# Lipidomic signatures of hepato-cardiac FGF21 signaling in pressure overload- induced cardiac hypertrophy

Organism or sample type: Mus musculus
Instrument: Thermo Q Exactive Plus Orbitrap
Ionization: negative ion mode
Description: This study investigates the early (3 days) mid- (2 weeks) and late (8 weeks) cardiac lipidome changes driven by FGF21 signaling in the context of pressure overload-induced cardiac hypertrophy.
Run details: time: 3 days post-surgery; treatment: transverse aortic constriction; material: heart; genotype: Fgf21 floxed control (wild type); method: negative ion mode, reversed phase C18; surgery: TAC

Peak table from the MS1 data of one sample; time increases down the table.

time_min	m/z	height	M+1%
19.09	259.901	3.0e5	-
19.09	326.888	1.5e5	-
19.10	356.915	9.0e4	-
19.12	243.913	1.4e5	-
19.12	327.889	8.3e4	-
19.13	301.956	1.3e5	30
19.15	222.840	2.1e5	-
19.15	216.846	1.8e5	-
19.15	283.782	1.2e5	-
19.15	157.900	1.1e5	-
19.16	326.889	3.1e5	-
19.16	478.830	1.4e5	-
19.16	477.833	7.1e4	-
19.16	230.861	7.0e4	-
19.17	229.861	3.2e5	-
19.17	256.906	2.9e5	-
19.17	242.906	1.5e5	-
19.17	288.904	1.2e5	-
19.18	197.856	2.5e5	-
19.18	417.876	2.4e5	39
19.18	201.849	1.5e5	-
19.18	402.881	1.2e5	30
19.18	213.851	8.6e4	-
19.19	183.855	1.3e5	-
19.22	212.910	3.0e5	-
19.26	627.759	6.8e4	-
19.29	212.910	2.8e5	-
19.29	218.988	8.9e4	-
19.34	243.953	1.6e5	-
19.38	249.978	2.4e5	-
19.38	235.926	1.5e5	-
19.53	212.910	2.7e5	-
19.81	220.887	2.6e5	-
19.81	222.884	1.5e5	-
19.93	235.926	8.0e4	-
